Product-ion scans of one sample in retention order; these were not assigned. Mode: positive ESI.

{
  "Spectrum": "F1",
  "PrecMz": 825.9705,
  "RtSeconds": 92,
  "msms": [[245.8918, 64], [263.9080, 70], [337.8945, 68], [339.9138, 61], [357.9070, 54], [449.9003, 54], [581.9424, 79], [693.9440, 51], [695.9555, 54], [825.9687, 999]]
}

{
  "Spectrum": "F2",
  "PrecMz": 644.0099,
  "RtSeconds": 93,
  "msms": [[109.0996, 160], [291.1801, 113], [351.0256, 102], [407.1028, 104], [545.1874, 91], [579.6364, 91], [582.2664, 73], [587.2478, 120], [602.0476, 195], [644.0104, 999]]
}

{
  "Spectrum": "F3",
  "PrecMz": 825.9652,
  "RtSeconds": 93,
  "msms": [[243.8925, 48], [245.8901, 74], [297.9262, 36], [337.9101, 37], [449.9150, 64], [469.9152, 40], [581.9374, 45], [639.9991, 35], [694.9476, 44], [825.9651, 999]]
}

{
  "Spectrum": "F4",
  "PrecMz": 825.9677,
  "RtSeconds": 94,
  "msms": [[203.0814, 46], [245.9492, 46], [263.8943, 75], [272.9305, 46], [355.9105, 62], [469.9253, 62], [581.9283, 94], [583.9294, 54], [693.9424, 134], [825.9672, 999]]
}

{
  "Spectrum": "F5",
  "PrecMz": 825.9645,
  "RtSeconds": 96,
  "msms": [[155.9857, 33], [228.8998, 40], [245.8904, 77], [264.8863, 43], [333.9166, 36], [337.8953, 55], [581.9229, 50], [693.9518, 74], [822.0041, 52], [825.9667, 999]]
}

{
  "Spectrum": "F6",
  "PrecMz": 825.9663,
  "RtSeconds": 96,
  "msms": [[245.8924, 68], [263.9084, 57], [299.9256, 44], [337.8904, 44], [337.9585, 33], [358.8913, 76], [579.9310, 46], [581.9324, 88], [693.9501, 117], [825.9719, 999]]
}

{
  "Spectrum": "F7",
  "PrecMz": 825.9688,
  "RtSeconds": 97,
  "msms": [[248.8974, 54], [263.9026, 55], [469.9240, 68], [560.9184, 58], [562.7891, 57], [581.9279, 112], [693.9296, 57], [693.9623, 55], [822.0098, 62], [825.9698, 999]]
}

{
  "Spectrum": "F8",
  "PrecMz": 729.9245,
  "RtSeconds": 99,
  "msms": [[245.8966, 251], [247.0848, 145], [275.8971, 160], [355.8715, 193], [375.8789, 153], [407.0317, 207], [444.2700, 200], [535.2785, 164], [539.8357, 160], [729.9316, 999]]
}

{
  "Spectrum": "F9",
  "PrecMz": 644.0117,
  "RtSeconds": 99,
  "msms": [[193.9733, 106], [335.0828, 65], [351.9457, 58], [449.9619, 34], [644.0129, 999]]
}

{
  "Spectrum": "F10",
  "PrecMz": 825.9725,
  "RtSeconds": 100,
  "msms": [[245.8957, 87], [247.8970, 48], [263.8947, 63], [266.8844, 62], [266.9281, 51], [325.1171, 57], [359.9029, 47], [581.9259, 50], [693.9432, 83], [825.9696, 999]]
}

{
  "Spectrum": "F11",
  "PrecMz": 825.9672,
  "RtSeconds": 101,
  "msms": [[236.9516, 44], [245.8876, 51], [266.8762, 49], [335.9112, 58], [357.9113, 100], [469.9224, 69], [581.9272, 48], [693.9523, 58], [695.9474, 47], [825.9705, 999]]
}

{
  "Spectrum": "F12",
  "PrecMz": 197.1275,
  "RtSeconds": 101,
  "msms": [[99.0668, 141], [130.0860, 236], [156.9635, 166], [156.9797, 261], [176.0082, 195], [179.1033, 315], [197.1303, 999]]
}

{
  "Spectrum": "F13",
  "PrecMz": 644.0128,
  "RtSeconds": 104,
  "msms": [[248.8115, 115], [263.9398, 37], [310.9254, 76], [318.9094, 104], [425.0965, 49], [469.8802, 102], [546.1051, 94], [644.0132, 999]]
}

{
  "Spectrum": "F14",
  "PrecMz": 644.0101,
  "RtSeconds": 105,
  "msms": [[304.1082, 73], [339.1909, 60], [384.0711, 110], [389.1257, 115], [545.9431, 39], [552.7199, 35], [588.9279, 60], [603.0435, 69], [637.9973, 34], [644.0103, 999]]
}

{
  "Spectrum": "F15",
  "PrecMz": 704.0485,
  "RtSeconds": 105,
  "msms": [[80.9487, 128], [245.1332, 125], [320.2225, 123], [402.7671, 130], [413.9960, 133], [429.6764, 138], [644.0082, 999], [644.8334, 110], [645.0101, 246], [646.0149, 128]]
}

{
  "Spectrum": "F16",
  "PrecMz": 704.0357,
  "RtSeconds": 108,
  "msms": [[244.1677, 149], [337.2203, 186], [358.9371, 86], [380.8731, 100], [404.0698, 106], [419.0198, 166], [445.1652, 193], [637.8690, 173], [644.0063, 999], [645.0188, 186]]
}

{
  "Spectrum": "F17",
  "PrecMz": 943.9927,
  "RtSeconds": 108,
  "msms": [[173.0777, 49], [285.1216, 46], [320.9953, 40], [395.4702, 52], [421.0182, 47], [479.9475, 55], [523.2817, 60], [565.9583, 68], [600.6494, 60], [943.9927, 999]]
}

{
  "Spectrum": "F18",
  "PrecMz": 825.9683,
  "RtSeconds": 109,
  "msms": [[245.8984, 58], [263.9079, 90], [265.8939, 67], [340.8727, 47], [378.9058, 51], [561.9439, 62], [581.9188, 63], [693.7916, 49], [693.9539, 70], [825.9663, 999]]
}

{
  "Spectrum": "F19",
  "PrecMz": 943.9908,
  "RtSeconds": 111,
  "msms": [[449.2099, 50], [455.9253, 41], [539.9452, 56], [679.9935, 36], [734.8735, 54], [789.9921, 63], [801.6365, 29], [871.9844, 40], [902.0023, 31], [943.9914, 999]]
}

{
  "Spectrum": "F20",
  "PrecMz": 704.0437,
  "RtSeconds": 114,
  "msms": [[169.1336, 128], [244.1649, 161], [330.8417, 82], [348.8217, 102], [381.9438, 69], [553.0250, 112], [644.0002, 999], [644.1422, 46], [644.9631, 118], [669.0745, 84]]
}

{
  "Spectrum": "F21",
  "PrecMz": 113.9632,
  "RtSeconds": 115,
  "msms": [[113.0675, 958], [114.0929, 999]]
}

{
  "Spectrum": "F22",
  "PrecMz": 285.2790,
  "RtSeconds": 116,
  "msms": [[93.0728, 268], [97.1029, 260], [121.1010, 210], [126.1378, 152], [188.1761, 198], [258.8816, 155], [265.2464, 354], [266.2579, 187], [274.1408, 155], [285.2804, 999]]
}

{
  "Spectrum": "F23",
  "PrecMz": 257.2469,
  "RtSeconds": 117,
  "msms": [[101.0583, 500], [110.0728, 678], [111.1193, 797], [237.2172, 999]]
}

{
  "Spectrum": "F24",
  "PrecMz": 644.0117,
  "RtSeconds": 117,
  "msms": [[283.1060, 94], [383.0440, 143], [390.9570, 105], [410.8981, 132], [579.1923, 107], [581.3299, 99], [601.3373, 102], [615.8812, 107], [624.9261, 72], [644.0095, 999]]
}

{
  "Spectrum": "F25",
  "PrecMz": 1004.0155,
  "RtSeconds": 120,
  "msms": [[190.9935, 93], [222.8799, 106], [283.1064, 102], [448.9371, 85], [480.9684, 106], [867.0950, 150], [874.8022, 100], [943.9981, 999], [945.0031, 213], [945.9938, 162]]
}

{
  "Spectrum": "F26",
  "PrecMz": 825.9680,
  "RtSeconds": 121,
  "msms": [[193.9524, 85], [245.8867, 83], [266.8808, 105], [306.9034, 76], [447.9103, 70], [453.9700, 72], [581.9131, 101], [657.9692, 64], [693.9298, 87], [825.9669, 999]]
}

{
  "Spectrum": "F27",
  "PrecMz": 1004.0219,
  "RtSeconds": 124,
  "msms": [[217.0869, 83], [444.9260, 78], [632.8859, 59], [692.8338, 63], [720.8886, 56], [789.9985, 113], [929.1262, 41], [943.9858, 999], [944.9942, 220], [947.0005, 125]]
}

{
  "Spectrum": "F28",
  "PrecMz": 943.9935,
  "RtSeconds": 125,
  "msms": [[209.0727, 36], [244.0006, 46], [334.0843, 66], [495.5475, 48], [519.9148, 32], [560.9619, 37], [644.0312, 32], [662.0475, 29], [789.9774, 26], [943.9968, 999]]
}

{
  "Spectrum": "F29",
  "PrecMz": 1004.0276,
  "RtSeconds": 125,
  "msms": [[233.1226, 85], [661.4567, 98], [679.9854, 99], [705.7546, 95], [765.9565, 68], [943.9979, 999], [944.9937, 110], [945.1692, 57], [946.0384, 69], [980.5593, 43]]
}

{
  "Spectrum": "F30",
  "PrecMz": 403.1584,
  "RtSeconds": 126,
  "msms": [[232.9731, 163], [298.9647, 168], [304.9000, 90], [337.0841, 116], [337.2100, 157], [355.2139, 114], [359.1490, 111], [384.2453, 121], [401.1877, 137], [403.1600, 999]]
}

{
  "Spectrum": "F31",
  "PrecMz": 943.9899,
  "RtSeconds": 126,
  "msms": [[318.0762, 80], [338.7932, 88], [406.0740, 83], [647.2856, 72], [669.0271, 83], [696.6390, 53], [697.1435, 60], [770.0035, 58], [789.9427, 57], [943.9763, 999]]
}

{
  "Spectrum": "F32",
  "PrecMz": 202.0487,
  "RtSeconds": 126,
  "msms": [[134.1232, 28], [137.9644, 52], [156.9737, 23], [160.9584, 118], [177.9781, 50], [186.0906, 87], [202.0493, 999]]
}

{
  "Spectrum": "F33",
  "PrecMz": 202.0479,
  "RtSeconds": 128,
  "msms": [[85.1032, 264], [87.0276, 131], [97.9920, 234], [159.9634, 91], [197.9945, 219], [202.0475, 999]]
}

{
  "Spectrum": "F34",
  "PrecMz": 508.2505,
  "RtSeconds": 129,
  "msms": [[93.0444, 59], [110.0722, 283], [166.0500, 52], [170.0233, 62], [204.0617, 48], [227.0996, 61], [227.1206, 56], [314.1819, 49], [324.1001, 47], [508.2505, 999]]
}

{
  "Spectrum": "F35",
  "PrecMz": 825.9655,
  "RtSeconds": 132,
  "msms": [[245.8879, 45], [263.8970, 55], [337.8983, 58], [355.9064, 134], [357.9111, 89], [579.9211, 50], [581.9266, 114], [693.9439, 82], [695.9684, 54], [825.9635, 999]]
}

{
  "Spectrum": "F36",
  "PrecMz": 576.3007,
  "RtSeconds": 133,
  "msms": [[171.1113, 230], [185.0886, 293], [217.1169, 999], [235.1201, 339], [249.0960, 392], [266.1253, 745], [296.1518, 233], [300.1437, 212], [314.1732, 685], [363.1778, 434]]
}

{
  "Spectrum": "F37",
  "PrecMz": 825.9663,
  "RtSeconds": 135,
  "msms": [[229.9238, 32], [245.8878, 55], [263.8932, 30], [267.0089, 30], [427.9163, 31], [469.9329, 44], [581.9161, 45], [693.9363, 37], [706.2253, 32], [825.9660, 999]]
}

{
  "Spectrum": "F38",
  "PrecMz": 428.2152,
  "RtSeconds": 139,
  "msms": [[110.0757, 402], [213.1169, 247], [217.1182, 533], [252.0829, 288], [266.1234, 458], [269.1053, 759], [270.1066, 410], [314.1686, 999], [315.1724, 219], [363.1781, 224]]
}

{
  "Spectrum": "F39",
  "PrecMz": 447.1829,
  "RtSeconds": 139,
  "msms": [[106.0479, 196], [173.0885, 238], [189.1097, 186], [205.1077, 182], [218.1247, 221], [249.1195, 203], [266.1325, 284], [335.1592, 207], [355.1707, 172], [447.1832, 999]]
}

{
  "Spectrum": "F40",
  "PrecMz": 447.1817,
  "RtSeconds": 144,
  "msms": [[162.9949, 130], [195.1042, 157], [205.1152, 213], [227.0946, 130], [252.1380, 248], [259.1336, 127], [277.0001, 138], [367.1458, 149], [445.1541, 149], [447.1851, 999]]
}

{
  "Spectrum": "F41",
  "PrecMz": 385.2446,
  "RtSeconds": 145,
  "msms": [[116.0694, 426], [155.0776, 452], [191.0790, 434], [213.1284, 287], [215.1402, 999], [216.1446, 356], [266.1275, 317], [272.1658, 613], [317.1695, 356], [383.2228, 291]]
}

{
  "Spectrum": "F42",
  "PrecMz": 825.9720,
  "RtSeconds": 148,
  "msms": [[263.8943, 58], [337.8688, 82], [357.9053, 140], [469.9174, 80], [490.9016, 66], [554.0301, 59], [561.9507, 79], [581.9307, 89], [736.9897, 64], [825.9683, 999]]
}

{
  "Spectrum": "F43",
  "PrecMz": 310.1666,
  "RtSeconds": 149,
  "msms": [[104.0529, 999], [105.0551, 127], [129.0992, 119], [147.1151, 120], [153.0974, 90], [217.1349, 95], [226.1513, 229], [244.1511, 181], [244.1695, 239], [245.1695, 136]]
}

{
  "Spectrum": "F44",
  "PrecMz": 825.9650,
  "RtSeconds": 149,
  "msms": [[133.9869, 74], [247.8827, 63], [247.9354, 79], [313.8959, 77], [339.8951, 83], [357.9115, 60], [447.9037, 63], [693.9485, 89], [695.9435, 61], [825.9647, 999]]
}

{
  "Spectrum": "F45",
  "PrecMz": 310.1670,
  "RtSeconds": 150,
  "msms": [[104.0505, 999], [105.0533, 135], [106.0469, 118], [129.0958, 141], [168.8454, 124], [209.0269, 122], [217.1399, 122], [226.1470, 161], [244.1682, 494], [250.1073, 113]]
}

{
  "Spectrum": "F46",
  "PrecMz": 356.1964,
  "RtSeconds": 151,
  "msms": [[199.1445, 121], [215.0245, 111], [272.1383, 115], [313.1214, 105], [321.2155, 135], [332.2338, 66], [356.1940, 999]]
}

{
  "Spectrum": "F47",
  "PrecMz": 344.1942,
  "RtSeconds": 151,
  "msms": [[229.1476, 999], [234.0865, 572], [244.1752, 583], [245.1463, 395], [257.0188, 562], [269.1408, 552], [309.1655, 156], [326.9960, 281], [342.2391, 531]]
}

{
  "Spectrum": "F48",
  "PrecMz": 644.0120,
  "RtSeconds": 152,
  "msms": [[195.1131, 118], [244.1597, 157], [252.0929, 146], [269.1098, 100], [337.0094, 96], [418.1996, 87], [419.1948, 174], [500.2500, 91], [642.2944, 102], [644.0114, 999]]
}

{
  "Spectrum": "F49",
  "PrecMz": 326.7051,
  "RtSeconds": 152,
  "msms": [[165.1578, 179], [169.1300, 517], [185.1640, 898], [186.1648, 236], [197.1282, 280], [213.1611, 483], [226.1097, 240], [227.0975, 236], [244.1278, 999], [285.2688, 257]]
}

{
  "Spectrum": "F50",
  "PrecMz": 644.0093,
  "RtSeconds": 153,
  "msms": [[226.1131, 189], [233.1150, 162], [241.1142, 179], [278.1594, 179], [321.1939, 155], [346.1665, 185], [403.1393, 179], [473.2631, 195], [622.3091, 218], [644.0057, 999]]
}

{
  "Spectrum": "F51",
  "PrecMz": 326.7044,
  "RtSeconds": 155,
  "msms": [[101.0669, 90], [123.1028, 110], [147.0695, 107], [185.1688, 389], [213.1578, 146], [226.1197, 98], [244.1302, 999], [245.1244, 147], [285.2478, 84], [287.2743, 116]]
}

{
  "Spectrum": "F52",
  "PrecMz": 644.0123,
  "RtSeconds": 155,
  "msms": [[171.1131, 219], [226.1046, 239], [229.1234, 267], [258.0878, 191], [259.1106, 222], [355.1668, 295], [472.2494, 316], [474.2558, 194], [642.3311, 607], [644.0145, 999]]
}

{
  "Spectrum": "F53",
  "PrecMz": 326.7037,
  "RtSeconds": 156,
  "msms": [[88.0150, 240], [169.1337, 345], [174.9923, 177], [185.1674, 377], [213.1550, 199], [219.0640, 190], [244.1284, 999], [266.2376, 171], [285.2808, 249], [286.2824, 165]]
}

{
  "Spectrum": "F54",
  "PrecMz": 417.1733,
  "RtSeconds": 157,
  "msms": [[120.0799, 68], [155.0804, 269], [187.0677, 61], [209.0751, 70], [255.0640, 343], [256.0660, 109], [302.1505, 211], [303.1484, 76], [357.2079, 74], [417.1725, 999]]
}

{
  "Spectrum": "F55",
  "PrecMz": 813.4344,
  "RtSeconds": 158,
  "msms": [[211.1448, 328], [217.1147, 290], [294.1776, 216], [312.1990, 783], [313.1950, 145], [318.1678, 326], [355.2157, 290], [528.3075, 304], [597.3092, 281], [813.4437, 999]]
}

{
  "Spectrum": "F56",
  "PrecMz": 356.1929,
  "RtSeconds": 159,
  "msms": [[163.0009, 117], [164.1086, 224], [165.1159, 92], [213.1180, 104], [214.1508, 122], [249.0907, 102], [258.0000, 114], [271.1364, 199], [331.1173, 132], [356.1955, 999]]
}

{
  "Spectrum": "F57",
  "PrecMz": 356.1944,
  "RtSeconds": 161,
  "msms": [[101.0705, 180], [110.0627, 171], [164.1087, 155], [181.0522, 174], [213.1658, 262], [222.0548, 180], [271.1353, 594], [287.0381, 145], [313.2004, 139], [356.1944, 999]]
}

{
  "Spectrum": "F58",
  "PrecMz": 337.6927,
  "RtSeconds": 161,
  "msms": [[86.0952, 571], [110.0748, 623], [147.0803, 526], [157.1740, 616], [159.1145, 436], [185.1679, 999], [206.0908, 473], [213.1524, 699], [237.1203, 961], [297.9988, 608]]
}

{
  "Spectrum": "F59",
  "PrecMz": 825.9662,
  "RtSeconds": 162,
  "msms": [[245.8882, 133], [321.9324, 81], [335.9099, 100], [357.9041, 89], [451.0613, 91], [471.9320, 79], [579.9427, 88], [693.9708, 172], [695.9516, 106], [825.9671, 999]]
}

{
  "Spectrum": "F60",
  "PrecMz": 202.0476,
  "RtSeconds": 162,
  "msms": [[115.0865, 47], [137.0962, 116], [156.9786, 134], [159.0212, 50], [182.9866, 108], [202.0481, 999]]
}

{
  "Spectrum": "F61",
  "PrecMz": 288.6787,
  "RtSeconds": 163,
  "msms": [[110.0717, 999], [116.0692, 991], [117.0728, 127], [166.1032, 91], [183.1203, 93], [206.1310, 129], [211.1348, 97], [223.1582, 300], [251.1517, 254], [287.1509, 111]]
}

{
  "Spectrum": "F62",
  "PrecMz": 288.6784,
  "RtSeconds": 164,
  "msms": [[86.0884, 51], [87.0947, 52], [110.0697, 208], [116.0278, 50], [116.0704, 999], [152.9429, 48], [183.1486, 75], [223.1568, 143], [251.1473, 355], [252.1599, 68]]
}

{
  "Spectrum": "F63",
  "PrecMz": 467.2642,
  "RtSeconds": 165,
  "msms": [[101.0681, 236], [171.1428, 172], [213.1270, 147], [226.1030, 201], [297.1615, 160], [382.2115, 153], [405.1525, 140], [454.2517, 179], [465.2258, 150], [467.2661, 999]]
}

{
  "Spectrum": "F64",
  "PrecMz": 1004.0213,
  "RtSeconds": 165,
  "msms": [[80.9473, 216], [84.0286, 234], [510.4947, 347], [528.5280, 320], [533.2036, 216], [620.3177, 234], [635.0979, 220], [685.4294, 225], [943.9790, 999], [944.9927, 779]]
}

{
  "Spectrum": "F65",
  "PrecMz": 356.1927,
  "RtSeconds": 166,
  "msms": [[116.0589, 31], [116.0681, 29], [164.1056, 62], [218.0827, 38], [226.0460, 35], [249.1484, 30], [271.1383, 296], [272.1450, 44], [311.1798, 30], [356.1939, 999]]
}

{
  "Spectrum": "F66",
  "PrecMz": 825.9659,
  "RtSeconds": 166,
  "msms": [[244.8818, 73], [245.8967, 155], [263.8987, 105], [346.9234, 81], [470.9202, 109], [530.9168, 72], [695.9558, 74], [709.0383, 87], [823.0326, 141], [825.9619, 999]]
}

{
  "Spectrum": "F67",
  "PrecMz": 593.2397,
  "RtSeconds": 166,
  "msms": [[169.1342, 85], [311.0138, 72], [382.1631, 66], [411.1482, 65], [417.1888, 77], [424.1985, 62], [453.2179, 85], [460.2250, 75], [555.2975, 65], [593.2409, 999]]
}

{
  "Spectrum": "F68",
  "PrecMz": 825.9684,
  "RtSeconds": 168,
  "msms": [[245.8889, 109], [263.9035, 93], [266.8717, 99], [315.9178, 121], [321.9252, 96], [336.8840, 109], [449.9006, 104], [693.9528, 136], [694.9554, 129], [825.9730, 999]]
}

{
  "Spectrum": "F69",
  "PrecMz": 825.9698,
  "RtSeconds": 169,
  "msms": [[245.8893, 235], [266.8777, 70], [357.9055, 112], [454.2092, 72], [469.8901, 101], [469.9147, 84], [505.2443, 66], [581.9362, 136], [693.9521, 186], [825.9710, 999]]
}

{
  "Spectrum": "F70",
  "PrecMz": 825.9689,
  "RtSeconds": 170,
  "msms": [[245.8929, 106], [248.9038, 113], [260.9021, 139], [263.9023, 197], [267.1159, 201], [358.8947, 106], [359.9046, 160], [449.9084, 111], [693.9518, 211], [825.9705, 999]]
}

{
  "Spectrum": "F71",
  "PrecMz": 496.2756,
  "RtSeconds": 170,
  "msms": [[120.0536, 121], [183.1548, 180], [211.1522, 128], [266.1140, 231], [351.2014, 655], [379.2002, 604], [383.2856, 117], [478.2729, 141], [494.2271, 134], [496.2811, 999]]
}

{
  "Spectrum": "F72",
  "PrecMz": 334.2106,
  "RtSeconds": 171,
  "msms": [[90.9759, 387], [164.0818, 373], [164.1001, 755], [201.1201, 787], [209.1282, 709], [212.1032, 553], [229.1468, 470], [249.1589, 999], [250.1572, 764], [334.2060, 548]]
}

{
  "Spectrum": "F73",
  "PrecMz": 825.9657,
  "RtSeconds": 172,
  "msms": [[245.8805, 63], [267.1082, 63], [339.8919, 60], [356.1844, 74], [357.9032, 61], [431.9517, 51], [449.9526, 61], [581.9269, 160], [601.0040, 51], [825.9587, 999]]
}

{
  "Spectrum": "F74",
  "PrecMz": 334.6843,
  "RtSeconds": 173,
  "msms": [[86.0974, 129], [201.1230, 999], [202.1245, 189], [205.1227, 108], [209.1191, 118], [212.1019, 196], [229.1187, 293], [229.1563, 429], [309.1491, 175], [310.1573, 120]]
}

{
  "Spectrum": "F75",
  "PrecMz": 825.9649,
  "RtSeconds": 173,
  "msms": [[245.8926, 115], [337.9077, 154], [356.1933, 153], [358.8857, 121], [386.2092, 120], [447.9492, 118], [469.9242, 216], [581.9284, 143], [693.9474, 154], [825.9602, 999]]
}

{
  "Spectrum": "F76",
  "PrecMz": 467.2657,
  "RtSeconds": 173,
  "msms": [[105.0695, 302], [154.9797, 395], [190.9093, 395], [226.7533, 314], [316.2480, 366], [320.1001, 401], [322.2202, 395], [339.1358, 389], [341.6622, 418], [382.2178, 999]]
}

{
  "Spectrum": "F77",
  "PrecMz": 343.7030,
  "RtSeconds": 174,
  "msms": [[120.0728, 71], [193.1267, 64], [197.1022, 124], [214.1316, 187], [216.1255, 63], [229.1536, 999], [230.1588, 289], [293.1756, 87], [303.9182, 84], [311.1772, 101]]
}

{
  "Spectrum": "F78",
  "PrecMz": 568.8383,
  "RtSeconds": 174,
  "msms": [[226.1210, 152], [228.1679, 70], [230.1127, 999], [231.1179, 194], [243.1436, 43], [338.1341, 51], [339.1402, 38], [340.2055, 40], [468.2465, 73], [470.2481, 39]]
}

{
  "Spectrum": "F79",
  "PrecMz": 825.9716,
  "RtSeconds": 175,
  "msms": [[212.9123, 80], [260.9321, 67], [264.8869, 65], [353.6741, 60], [357.9152, 60], [358.8863, 91], [447.9151, 61], [527.2798, 58], [693.9526, 146], [825.9664, 999]]
}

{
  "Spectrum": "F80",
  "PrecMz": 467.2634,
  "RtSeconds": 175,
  "msms": [[99.0794, 110], [116.0699, 104], [138.0615, 91], [166.0562, 86], [274.1305, 68], [279.2149, 94], [287.0888, 89], [359.2252, 110], [382.2028, 84], [467.2695, 999]]
}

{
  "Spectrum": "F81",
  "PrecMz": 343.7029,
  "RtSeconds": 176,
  "msms": [[116.0711, 39], [169.1066, 48], [183.1563, 42], [197.1057, 69], [214.1299, 99], [229.1539, 999], [230.1539, 111], [264.1593, 33], [310.1948, 67], [312.1899, 55]]
}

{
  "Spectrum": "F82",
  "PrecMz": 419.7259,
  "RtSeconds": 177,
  "msms": [[139.0358, 67], [213.0860, 95], [230.0866, 129], [230.1127, 999], [330.2155, 59], [337.2250, 63], [342.1668, 89], [355.1598, 81], [371.1901, 95], [399.1906, 66]]
}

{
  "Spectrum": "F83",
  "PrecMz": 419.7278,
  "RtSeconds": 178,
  "msms": [[133.0605, 127], [162.0652, 85], [183.1457, 136], [217.1309, 197], [230.1133, 999], [235.1463, 135], [245.1304, 180], [333.1439, 69], [337.2288, 211], [365.2182, 90]]
}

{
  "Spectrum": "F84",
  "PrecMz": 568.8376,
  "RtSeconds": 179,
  "msms": [[169.1296, 37], [213.0861, 94], [226.1185, 198], [228.1653, 39], [230.1127, 999], [231.1163, 165], [243.1376, 55], [328.2285, 38], [339.2032, 93], [468.2425, 61]]
}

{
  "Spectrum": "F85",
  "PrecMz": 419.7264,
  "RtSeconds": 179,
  "msms": [[155.0827, 76], [213.0909, 98], [217.1317, 138], [230.1136, 999], [231.1192, 136], [245.1250, 94], [252.1320, 128], [337.2275, 89], [338.2307, 91], [365.2141, 87]]
}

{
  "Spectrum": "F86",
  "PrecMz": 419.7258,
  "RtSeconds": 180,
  "msms": [[168.0695, 102], [183.1500, 188], [215.1266, 83], [218.1366, 88], [230.1151, 999], [231.1165, 353], [245.1338, 106], [337.2200, 147], [365.2112, 99], [419.7241, 97]]
}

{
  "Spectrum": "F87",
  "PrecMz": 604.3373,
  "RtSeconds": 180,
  "msms": [[147.0752, 167], [195.1150, 96], [201.1183, 97], [226.1201, 242], [248.1212, 419], [340.1588, 270], [341.1626, 103], [458.2549, 175], [555.3129, 999], [556.3125, 451]]
}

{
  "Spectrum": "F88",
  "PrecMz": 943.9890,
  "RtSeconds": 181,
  "msms": [[242.1160, 88], [299.0573, 76], [395.1985, 126], [545.2497, 76], [561.2161, 109], [667.3014, 84], [828.3620, 82], [939.1462, 81], [940.4846, 93], [943.9893, 999]]
}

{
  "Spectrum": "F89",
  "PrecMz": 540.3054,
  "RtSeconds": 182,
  "msms": [[183.1457, 136], [200.1401, 723], [215.1391, 999], [216.1417, 273], [228.1340, 491], [272.1100, 115], [317.1776, 115], [355.7057, 129], [391.2458, 175], [409.2534, 150]]
}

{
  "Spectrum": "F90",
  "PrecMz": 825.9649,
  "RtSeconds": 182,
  "msms": [[195.0533, 112], [245.9484, 98], [262.8970, 118], [263.9063, 117], [337.8981, 159], [355.9117, 195], [439.2879, 113], [451.9088, 107], [693.9584, 115], [825.9706, 999]]
}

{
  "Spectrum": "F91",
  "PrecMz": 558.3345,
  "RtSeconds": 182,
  "msms": [[171.1454, 95], [209.1236, 128], [228.1418, 108], [263.1378, 392], [264.1440, 236], [284.1456, 93], [360.1378, 95], [360.1914, 999], [361.1935, 407], [558.3356, 147]]
}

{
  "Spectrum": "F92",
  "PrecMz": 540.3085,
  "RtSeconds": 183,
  "msms": [[141.1023, 88], [183.1107, 121], [200.1395, 391], [211.1442, 75], [215.1373, 999], [228.1336, 317], [308.1924, 86], [316.1985, 132], [391.2290, 75], [409.2432, 210]]
}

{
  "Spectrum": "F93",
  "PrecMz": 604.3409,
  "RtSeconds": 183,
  "msms": [[147.0796, 343], [226.1172, 510], [248.1243, 982], [249.1212, 180], [312.1837, 192], [326.1630, 194], [340.1589, 719], [453.2374, 232], [555.3067, 999], [556.3177, 592]]
}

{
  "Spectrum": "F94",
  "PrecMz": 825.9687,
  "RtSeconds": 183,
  "msms": [[266.8754, 68], [281.1666, 70], [337.9136, 69], [355.9016, 98], [449.9184, 77], [581.9319, 95], [582.9174, 70], [693.9435, 126], [713.9688, 70], [825.9669, 999]]
}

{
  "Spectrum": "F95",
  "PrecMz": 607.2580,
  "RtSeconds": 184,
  "msms": [[183.1497, 313], [231.0966, 265], [248.1212, 479], [312.1912, 186], [340.1611, 246], [506.2409, 173], [555.3062, 704], [556.3080, 345], [557.3368, 220], [607.2524, 999]]
}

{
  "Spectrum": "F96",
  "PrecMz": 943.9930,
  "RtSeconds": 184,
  "msms": [[245.1326, 87], [278.1371, 78], [424.8542, 83], [532.1678, 91], [548.7483, 101], [688.9958, 76], [691.4233, 87], [698.3915, 101], [857.7195, 111], [943.9888, 999]]
}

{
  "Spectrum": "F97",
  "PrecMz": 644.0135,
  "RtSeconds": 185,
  "msms": [[138.9088, 302], [215.1355, 311], [217.1067, 329], [227.1311, 333], [266.1241, 601], [284.1307, 307], [331.1595, 302], [413.7458, 311], [428.2100, 999], [517.2492, 333]]
}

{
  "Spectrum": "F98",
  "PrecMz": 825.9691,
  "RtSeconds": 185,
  "msms": [[228.8887, 64], [252.9269, 82], [267.8961, 59], [321.9245, 75], [337.9057, 120], [355.9065, 62], [469.9295, 83], [581.9377, 153], [823.0103, 59], [825.9651, 999]]
}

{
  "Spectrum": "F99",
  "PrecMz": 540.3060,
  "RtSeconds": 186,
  "msms": [[200.1417, 473], [212.1044, 175], [212.1468, 144], [215.1391, 999], [216.1400, 431], [228.1342, 387], [316.1870, 351], [427.2548, 465], [433.9471, 136], [538.3116, 142]]
}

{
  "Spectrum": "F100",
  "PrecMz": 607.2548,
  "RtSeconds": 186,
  "msms": [[130.0529, 127], [147.0707, 256], [226.1266, 156], [248.1296, 146], [426.2297, 168], [541.2830, 154], [555.3132, 500], [596.0246, 158], [605.2266, 172], [607.2556, 999]]
}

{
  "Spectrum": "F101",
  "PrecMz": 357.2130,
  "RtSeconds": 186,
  "msms": [[121.0842, 140], [181.0934, 136], [195.1298, 147], [213.9230, 162], [224.1241, 202], [229.1127, 183], [229.1541, 999], [240.1402, 326], [321.2097, 145], [355.2833, 219]]
}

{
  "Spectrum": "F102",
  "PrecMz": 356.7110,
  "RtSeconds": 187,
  "msms": [[132.1019, 91], [180.0759, 102], [181.0986, 110], [183.1236, 114], [197.1056, 134], [223.1203, 124], [229.1534, 999], [230.1561, 335], [240.1464, 470], [250.1351, 84]]
}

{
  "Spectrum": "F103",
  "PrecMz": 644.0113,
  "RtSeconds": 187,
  "msms": [[195.1119, 461], [249.0424, 266], [266.1199, 310], [278.1504, 384], [298.1747, 304], [323.1728, 317], [363.1763, 275], [391.1786, 295], [428.2231, 672], [644.0049, 999]]
}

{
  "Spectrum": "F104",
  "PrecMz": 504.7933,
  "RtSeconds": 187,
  "msms": [[133.0665, 284], [148.0520, 148], [213.0762, 250], [226.1089, 340], [230.1124, 999], [231.1171, 185], [261.1479, 145], [307.1535, 142], [325.1878, 139], [438.2706, 150]]
}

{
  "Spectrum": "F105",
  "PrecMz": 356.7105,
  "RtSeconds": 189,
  "msms": [[107.0480, 162], [156.1002, 140], [180.1131, 143], [216.1230, 254], [229.1566, 999], [240.1486, 389], [263.1568, 157], [294.9709, 140], [327.1508, 149], [337.2032, 200]]
}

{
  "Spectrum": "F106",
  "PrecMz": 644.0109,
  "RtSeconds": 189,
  "msms": [[195.1177, 295], [216.1068, 241], [266.1259, 463], [269.0950, 233], [345.1632, 216], [360.0921, 244], [363.1806, 213], [428.0917, 208], [428.2252, 210], [644.0097, 999]]
}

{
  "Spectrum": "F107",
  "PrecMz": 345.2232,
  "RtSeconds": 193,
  "msms": [[101.0606, 115], [116.0749, 173], [178.1291, 198], [207.1284, 105], [211.1479, 164], [223.1533, 167], [229.1522, 999], [251.1494, 240], [285.2540, 121], [345.2240, 105]]
}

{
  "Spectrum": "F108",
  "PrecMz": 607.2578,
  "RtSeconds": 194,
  "msms": [[86.0980, 72], [229.1544, 146], [236.1412, 117], [299.1886, 78], [326.2101, 70], [360.1906, 72], [365.2136, 77], [392.1020, 76], [408.2036, 70], [607.2535, 999]]
}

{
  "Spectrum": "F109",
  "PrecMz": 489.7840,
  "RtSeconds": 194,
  "msms": [[116.0705, 101], [173.1260, 338], [201.1250, 204], [226.0795, 97], [226.1192, 221], [229.1495, 261], [326.2042, 999], [327.2127, 228], [340.1595, 179], [453.2421, 144]]
}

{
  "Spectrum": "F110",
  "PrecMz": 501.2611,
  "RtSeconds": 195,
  "msms": [[173.1274, 235], [201.1212, 102], [213.0840, 105], [215.1377, 181], [230.1145, 999], [231.1180, 127], [235.1118, 76], [245.1248, 84], [326.2116, 98], [382.1925, 74]]
}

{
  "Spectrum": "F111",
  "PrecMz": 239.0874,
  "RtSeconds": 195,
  "msms": [[81.0747, 90], [85.1031, 109], [95.0852, 153], [115.0756, 102], [149.0657, 35], [239.0867, 999]]
}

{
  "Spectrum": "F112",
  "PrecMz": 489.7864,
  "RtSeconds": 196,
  "msms": [[86.0954, 133], [173.1297, 168], [201.1237, 141], [226.1205, 346], [229.1539, 617], [326.2069, 999], [327.2104, 306], [340.1545, 124], [425.2439, 92], [425.2679, 87]]
}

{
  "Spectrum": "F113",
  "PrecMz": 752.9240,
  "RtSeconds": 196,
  "msms": [[183.1532, 166], [215.1370, 999], [226.1189, 289], [316.1805, 217], [340.1586, 592], [453.2438, 356], [522.2645, 176], [638.3483, 226], [653.3600, 973], [654.3612, 400]]
}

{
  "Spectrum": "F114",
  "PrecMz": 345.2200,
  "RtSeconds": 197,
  "msms": [[110.0786, 150], [116.0775, 152], [223.1563, 253], [229.1528, 999], [230.1581, 393], [233.1414, 175], [251.1488, 762], [252.1425, 169], [279.1396, 190], [280.1774, 148]]
}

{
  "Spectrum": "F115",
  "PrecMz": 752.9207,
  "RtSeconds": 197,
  "msms": [[215.1366, 889], [216.1408, 371], [226.1200, 185], [308.2022, 155], [316.1831, 242], [340.1600, 447], [453.2412, 243], [638.3513, 194], [653.3581, 999], [654.3542, 414]]
}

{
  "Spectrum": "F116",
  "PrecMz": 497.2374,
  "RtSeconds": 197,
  "msms": [[84.0425, 181], [116.0695, 999], [117.0756, 162], [238.1364, 158], [261.1188, 148], [279.1243, 127], [358.1362, 154], [370.1459, 121], [376.1892, 204], [477.2149, 123]]
}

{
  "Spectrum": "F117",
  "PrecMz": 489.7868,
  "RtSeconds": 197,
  "msms": [[203.1329, 246], [226.1199, 294], [229.1508, 999], [264.9594, 236], [280.1975, 260], [326.1986, 605], [327.1753, 301], [327.2065, 311], [340.1589, 790], [453.2416, 284]]
}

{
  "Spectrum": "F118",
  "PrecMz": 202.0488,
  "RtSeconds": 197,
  "msms": [[121.1065, 166], [202.0504, 999]]
}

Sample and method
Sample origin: Staphylococcus aureus
MS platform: maXis
Preparation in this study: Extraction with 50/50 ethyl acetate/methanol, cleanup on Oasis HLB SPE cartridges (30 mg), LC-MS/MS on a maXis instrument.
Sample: material: bacterial isolate extract; extract: ethyl acetate/methanol 50/50, SPE Oasis HLB; clinical group: atopic dermatitis
Title: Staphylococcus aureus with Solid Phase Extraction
